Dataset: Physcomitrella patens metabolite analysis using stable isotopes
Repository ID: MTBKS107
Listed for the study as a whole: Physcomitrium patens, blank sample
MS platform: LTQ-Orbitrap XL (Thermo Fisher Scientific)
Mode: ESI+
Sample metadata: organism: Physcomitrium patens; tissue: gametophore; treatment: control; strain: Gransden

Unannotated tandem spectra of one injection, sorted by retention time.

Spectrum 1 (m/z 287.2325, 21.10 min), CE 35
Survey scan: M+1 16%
130.132 376
132.156 999
182.156 631
200.097 995
201.115 179
210.041 41
228.102 290
229.220 61
241.265 390

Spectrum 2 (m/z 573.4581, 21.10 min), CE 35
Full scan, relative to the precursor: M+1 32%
287.230 999

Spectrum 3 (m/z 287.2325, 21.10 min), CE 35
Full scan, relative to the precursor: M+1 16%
126.103 180
130.133 332
131.134 239
132.158 972
134.073 434
182.198 370
183.220 500
184.187 418
200.063 379
201.159 730
202.156 999
229.129 258
230.220 443
241.276 204

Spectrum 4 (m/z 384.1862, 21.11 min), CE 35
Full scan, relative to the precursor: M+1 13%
293.076 138
310.275 193
310.978 999

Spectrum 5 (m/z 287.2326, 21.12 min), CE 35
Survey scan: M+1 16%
126.097 131
130.159 365
132.144 999
133.122 54
183.184 70
200.117 884
201.082 134
228.088 197
241.231 384
242.233 51

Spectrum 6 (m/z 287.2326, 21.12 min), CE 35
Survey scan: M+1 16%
126.156 140
130.102 408
132.161 999
182.168 631
183.151 106
200.066 975
201.151 207
228.138 249
229.232 58
241.217 363
242.237 99

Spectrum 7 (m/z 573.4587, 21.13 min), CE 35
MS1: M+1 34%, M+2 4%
287.278 999

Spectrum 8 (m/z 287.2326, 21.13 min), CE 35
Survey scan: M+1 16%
88.117 57
126.143 121
130.158 283
131.162 282
132.132 910
182.165 396
183.232 481
185.193 67
200.062 372
201.163 820
202.198 999
230.196 326
242.238 146

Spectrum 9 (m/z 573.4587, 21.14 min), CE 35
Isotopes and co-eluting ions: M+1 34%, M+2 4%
287.285 999
288.269 157

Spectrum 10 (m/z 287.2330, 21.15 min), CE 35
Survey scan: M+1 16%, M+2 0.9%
130.077 366
132.149 999
182.124 666
183.143 70
200.066 921
201.135 138
210.077 40
228.220 254
241.301 334
242.226 76

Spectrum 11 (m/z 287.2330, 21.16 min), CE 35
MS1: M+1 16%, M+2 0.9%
112.107 41
130.060 395
131.156 53
132.152 945
182.149 569
183.145 163
200.118 999
201.195 246
228.245 337
241.248 374

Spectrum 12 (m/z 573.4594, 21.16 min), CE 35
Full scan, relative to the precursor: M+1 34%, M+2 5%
287.221 999

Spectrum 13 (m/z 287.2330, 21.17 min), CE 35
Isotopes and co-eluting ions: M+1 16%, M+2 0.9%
86.119 480
127.149 77
130.168 278
131.170 206
132.144 652
133.121 574
134.163 422
183.227 398
200.056 313
201.139 574
202.110 999
212.007 59
230.212 283
241.220 111

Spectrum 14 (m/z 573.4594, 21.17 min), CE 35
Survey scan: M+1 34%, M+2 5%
287.298 999
288.276 397

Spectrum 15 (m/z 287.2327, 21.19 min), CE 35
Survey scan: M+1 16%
112.144 52
126.160 128
130.134 472
132.099 984
133.079 71
182.113 856
183.115 92
200.117 999
201.061 119
228.247 280
241.280 409

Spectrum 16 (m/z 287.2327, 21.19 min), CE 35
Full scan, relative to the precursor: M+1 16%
126.102 127
130.060 420
132.062 999
133.137 103
182.159 683
183.139 140
200.090 917
201.150 227
228.210 281
229.251 69
241.208 382
242.288 113

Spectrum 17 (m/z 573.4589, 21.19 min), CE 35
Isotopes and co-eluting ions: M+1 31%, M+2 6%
287.278 999

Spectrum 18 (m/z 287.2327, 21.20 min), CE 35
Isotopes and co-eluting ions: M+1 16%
111.990 78
126.141 119
130.059 321
131.121 356
132.173 999
183.210 631
184.201 428
200.184 496
201.154 989
228.174 75
229.151 294
230.148 327
241.203 116
242.236 379

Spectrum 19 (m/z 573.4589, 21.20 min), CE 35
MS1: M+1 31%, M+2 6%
287.235 999
288.258 630

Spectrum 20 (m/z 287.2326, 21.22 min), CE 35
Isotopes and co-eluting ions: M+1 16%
112.146 48
130.070 433
132.134 859
133.167 59
182.110 628
183.180 76
200.101 999
228.133 315
241.255 335
242.154 69

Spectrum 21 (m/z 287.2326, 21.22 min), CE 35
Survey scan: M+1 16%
112.089 52
126.155 149
130.064 398
131.101 60
132.128 999
182.146 596
183.217 145
200.038 939
201.118 213
210.103 43
228.114 295
241.236 379
242.245 132

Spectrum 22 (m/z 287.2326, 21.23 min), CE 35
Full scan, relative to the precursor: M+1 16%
130.172 227
131.070 206
132.149 999
133.178 631
134.168 408
182.177 336
183.187 484
184.172 360
200.114 382
201.170 932
202.219 711
229.265 237
230.239 313
241.219 170

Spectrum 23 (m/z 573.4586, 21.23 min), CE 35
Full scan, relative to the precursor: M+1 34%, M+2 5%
287.234 999

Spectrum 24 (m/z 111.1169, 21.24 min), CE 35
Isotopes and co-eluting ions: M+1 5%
69.980 161
90.973 999
93.018 842
104.881 55

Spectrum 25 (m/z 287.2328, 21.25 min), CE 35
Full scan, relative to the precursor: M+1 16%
130.110 295
131.136 46
132.116 999
182.207 609
200.126 935
201.176 89
228.262 262
241.249 520

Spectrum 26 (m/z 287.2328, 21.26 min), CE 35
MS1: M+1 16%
112.056 63
130.086 344
132.151 999
182.115 712
200.105 993
201.227 363
228.150 242
229.158 118
241.264 515

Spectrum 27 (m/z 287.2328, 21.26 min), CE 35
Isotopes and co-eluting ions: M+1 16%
130.037 372
132.120 944
133.154 534
134.155 389
182.162 253
183.159 494
184.165 402
200.197 415
201.185 999
202.143 676
230.219 216
241.305 232
242.295 385
271.073 190

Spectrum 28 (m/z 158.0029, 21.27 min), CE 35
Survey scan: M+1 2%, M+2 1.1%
107.005 276
117.019 999

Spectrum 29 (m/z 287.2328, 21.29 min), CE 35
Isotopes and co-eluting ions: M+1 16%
130.118 346
132.109 999
133.154 81
182.211 662
200.130 963
201.219 58
228.115 316
229.239 51
241.243 998

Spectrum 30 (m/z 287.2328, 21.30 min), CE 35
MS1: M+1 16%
87.107 93
112.136 57
126.153 118
130.065 273
132.107 921
140.020 50
182.166 520
183.123 170
200.083 839
201.206 218
228.161 224
229.194 79
241.222 999
242.262 327
